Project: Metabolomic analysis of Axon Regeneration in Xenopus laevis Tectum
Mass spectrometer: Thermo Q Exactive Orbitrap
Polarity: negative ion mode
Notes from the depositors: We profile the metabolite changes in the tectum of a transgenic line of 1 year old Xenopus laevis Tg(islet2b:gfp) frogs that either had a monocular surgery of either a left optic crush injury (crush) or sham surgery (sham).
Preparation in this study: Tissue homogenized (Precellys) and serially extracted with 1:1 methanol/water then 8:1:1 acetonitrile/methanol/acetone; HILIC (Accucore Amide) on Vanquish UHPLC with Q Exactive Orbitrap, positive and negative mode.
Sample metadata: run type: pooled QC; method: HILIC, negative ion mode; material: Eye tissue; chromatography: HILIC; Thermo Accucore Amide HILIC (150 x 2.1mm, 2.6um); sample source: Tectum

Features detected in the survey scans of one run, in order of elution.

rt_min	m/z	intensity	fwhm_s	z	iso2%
5.47	245.9474	1.2e5	9	-	-
5.47	179.9022	1.1e5	5	-	-
5.47	169.8733	1.1e5	4	-	-
5.47	231.9316	1.0e5	10	-	-
5.47	256.0596	9.9e4	12	-	-
5.47	136.8610	9.6e4	4	-	-
5.47	184.0191	8.1e4	9	-	-
5.47	171.8703	8.0e4	6	-	-
5.47	142.9808	7.9e4	8	-	-
5.47	135.0303	7.4e4	8	-	-
5.47	249.9419	7.2e4	6	-	-
5.47	293.0285	5.9e4	6	-	-
5.49	179.0555	9.0e5	6	-	-
5.49	185.0757	5.2e5	5	-	-
5.49	245.0434	3.7e5	43	-	-
5.49	247.0405	1.4e5	41	-	-
5.49	82.9707	1.2e5	63	-	-
5.49	293.0495	1.2e5	38	-	-
5.49	156.0559	1.1e5	5	-	-
5.49	192.9284	1.0e5	105	-	-
5.49	164.8355	4.9e4	15	-	-
5.51	134.8639	3.3e5	9	-	-
5.51	90.9945	5.4e4	12	-	-
5.52	102.9557	7.6e5	5	-	-
5.52	106.0399	1.8e5	4	-	-
5.54	105.0182	5.6e5	22	-	-
5.54	135.0748	1.7e5	4	-	-
5.54	112.9822	5.5e4	9	-	-
5.56	230.8998	5.3e4	38	-	-
5.58	132.9225	6.5e5	9	-	-
5.58	136.8908	5.9e5	13	-	-
5.58	142.9281	1.8e5	10	-	-
5.58	91.0111	5.0e4	5	-	-
5.59	102.9556	1.0e6	4	-	-
5.59	316.1712	7.3e4	17	-	-
5.61	132.8669	5.0e5	5	-	-
5.61	128.0343	2.4e5	12	-	-
5.61	106.0399	2.4e5	5	-	-
5.61	140.9851	1.7e5	5	-	-
5.61	196.9465	1.7e5	30	-	-
5.61	204.0946	1.1e5	25	-	-
5.61	192.0509	7.8e4	13	-	-
5.61	348.8962	5.9e4	16	-	-
5.61	244.8768	5.6e4	17	-	-
5.61	322.1913	5.0e4	23	-	-
5.63	223.0498	5.4e5	46	-	-
5.63	220.0493	1.1e5	51	-	-
5.65	291.0515	1.0e5	23	-	-
5.65	299.0695	9.8e4	34	-	-
5.65	132.9148	8.5e4	26	-	-
5.65	180.0661	6.2e4	44	-	-
5.66	102.9557	8.3e5	6	-	-
5.66	135.0749	1.9e5	8	-	-
5.66	254.9058	1.3e5	27	-	-
5.66	322.8934	1.0e5	28	-	-
5.68	116.9275	8.0e5	4	-	-
5.68	157.0110	4.0e5	14	-	-
5.68	106.0399	2.7e5	4	-	-
5.68	142.9281	1.3e5	4	-	-
5.70	132.9225	4.8e5	5	-	-
5.70	100.9248	2.4e5	10	-	-
5.72	131.9146	6.4e5	14	-	-
5.72	214.1347	6.2e5	12	-	-
5.72	105.0182	4.6e5	4	-	-
5.72	244.9682	1.5e5	21	1	-
5.72	101.9230	8.4e4	25	-	-
5.72	156.0559	8.1e4	13	-	-
5.72	241.9736	7.9e4	17	-	-
5.72	97.9302	7.2e4	42	-	-
5.73	113.0233	1.1e5	29	-	-
5.73	105.0367	6.4e4	28	-	-
5.73	239.0772	4.9e4	29	-	-
5.75	127.0003	8.6e5	55	-	-
5.75	134.8639	6.5e5	4	-	-
5.75	209.0662	5.3e5	26	1	-
5.75	104.9527	3.7e5	18	-	-
5.75	128.0343	3.6e5	20	1	-
5.75	80.9736	2.8e5	13	-	-
5.75	174.9554	2.8e5	20	-	-
5.75	119.0339	2.6e5	32	1	-
5.75	161.0448	1.9e5	24	-	-
5.75	167.0649	1.6e5	28	-	-
5.75	92.0332	1.5e5	28	-	-
5.75	255.0724	1.5e5	26	-	-
5.75	101.0232	1.5e5	32	-	-
5.75	123.0474	1.4e5	28	-	-
5.75	230.0783	1.3e5	28	-	-
5.75	184.0723	1.2e5	25	-	-
5.75	192.0509	1.2e5	12	-	-
5.75	117.0183	1.1e5	45	-	-
5.75	194.9883	1.0e5	38	-	-
5.75	123.9011	9.9e4	4	-	-
5.75	124.0064	4.8e4	29	-	-
5.75	196.0223	4.8e4	18	-	-
5.77	143.0341	9.6e4	31	-	-
5.77	118.0401	7.4e4	34	-	-
5.79	149.0543	6.8e4	27	-	-
5.80	132.9225	3.6e5	4	-	-
5.80	228.9028	9.1e4	23	-	-
5.80	129.9748	8.3e4	27	-	-
5.80	468.8972	5.3e4	13	-	-
5.80	458.8686	5.1e4	21	-	-
5.82	102.9557	9.1e5	14	-	-
5.82	248.9606	7.1e5	23	1	-
5.82	93.0067	5.9e5	49	-	-
5.82	104.9527	3.3e5	26	-	-
5.82	238.9317	3.1e5	31	-	-
5.82	316.9482	3.1e5	18	1	-
5.82	135.0749	2.5e5	18	-	-
5.82	264.9347	2.3e5	28	-	-
5.82	306.9195	2.1e5	17	-	-
5.82	170.9435	1.8e5	31	-	-
5.82	332.9223	1.8e5	27	-	-
5.82	384.9359	1.3e5	14	-	-
5.82	90.9936	1.0e5	4	-	-
5.82	240.9287	9.9e4	15	-	-
5.82	262.9764	9.3e4	28	-	-
5.82	400.9098	9.2e4	14	-	-
5.82	296.8906	9.1e4	15	-	-
5.82	374.9069	8.9e4	19	-	-
5.82	308.9165	7.9e4	14	-	-
5.82	330.9640	7.2e4	20	-	-
5.82	390.8811	6.8e4	24	-	-
5.82	172.9406	6.1e4	35	-	-
5.82	90.9910	6.1e4	5	-	-
5.82	452.9234	5.5e4	16	-	-
5.82	298.8877	5.3e4	36	-	-
5.84	180.9725	7.9e5	39	1	-
5.84	136.1065	2.9e5	15	-	-
5.84	134.8938	2.4e5	12	-	-
5.84	82.9529	2.0e5	5	-	-
5.84	131.0340	8.6e4	40	-	-
5.86	157.0110	5.6e5	10	1	-
5.86	156.0558	4.8e4	10	-	-
5.87	134.8937	5.7e5	3	-	-
5.87	136.8908	1.5e5	6	-	-
5.89	132.8669	1.1e6	6	-	-
5.89	80.9736	2.5e5	4	-	-
5.91	269.0882	9.2e5	42	1	-
5.91	157.0110	8.3e5	10	1	-
5.91	275.1084	7.9e5	36	-	-
5.91	214.1347	6.8e5	9	-	-
5.91	217.0296	6.0e5	8	-	-
5.91	172.0835	2.1e5	25	-	-
5.91	134.0462	2.1e5	8	-	-
5.91	192.0509	1.7e5	16	-	-
5.91	165.0217	8.8e4	16	-	-
5.91	264.1357	6.7e4	9	-	-
5.91	178.0714	6.7e4	10	-	-
5.91	274.1050	5.8e4	30	-	-
5.91	149.0447	5.5e4	27	-	-
5.93	136.0507	5.0e4	20	-	-
5.94	131.9146	4.6e5	9	-	-
5.94	299.0987	1.9e5	41	1	-
5.94	148.0429	9.4e4	36	1	-
5.94	103.0137	6.9e4	29	-	-
5.94	222.0465	4.8e4	15	-	-
5.96	254.1247	6.1e5	41	-	-
5.96	250.0933	5.0e4	24	-	-
5.98	134.8937	4.5e5	4	-	-
5.98	130.0612	2.9e5	4	-	-
5.98	140.9852	2.6e5	22	-	-
5.98	80.9736	2.2e5	5	-	-
5.98	129.0547	1.3e5	43	-	-
5.98	83.0238	8.8e4	16	-	-
5.98	122.0349	4.9e4	16	-	-
6.00	190.9279	1.6e5	15	-	-
6.00	129.9748	8.7e4	6	-	-
6.00	109.0396	6.0e4	16	-	-
6.01	225.0614	8.2e5	5	-	-
6.01	82.9529	7.5e5	7	-	-
6.01	102.9556	6.5e5	5	-	-
6.01	217.0296	5.9e5	8	-	-
6.01	135.9700	3.5e5	4	-	-
6.01	182.0220	3.5e5	16	-	-
6.01	172.0834	2.6e5	21	-	-
6.01	210.0980	2.6e5	31	-	-
6.01	172.0837	2.5e5	32	-	-
6.01	150.9407	1.6e5	44	-	-
6.01	146.0450	1.6e5	34	-	-
6.01	202.0662	1.5e5	36	-	-
6.01	123.9010	1.3e5	6	-	-
6.01	112.9867	9.1e4	15	-	-
6.01	240.0644	6.4e4	39	-	-
6.01	269.0380	6.2e4	34	-	-
6.01	238.0931	5.8e4	32	-	-
6.01	255.1281	5.5e4	45	-	-
6.01	222.7904	5.4e4	24	-	-
6.03	136.8621	7.5e5	4	-	-
6.03	136.8610	2.4e5	4	-	-
6.03	138.8592	1.1e5	8	-	-
6.03	157.8718	8.8e4	14	-	-
6.03	218.9632	8.5e4	58	-	-
6.05	90.0266	1.4e5	30	-	-
6.05	101.0232	8.0e4	12	-	-
6.06	106.0399	5.9e5	7	-	-
6.06	103.0137	8.0e4	15	-	-
6.08	105.0182	6.0e5	25	-	-
6.08	135.0749	2.5e5	8	-	-
6.10	225.0614	4.1e5	4	-	-
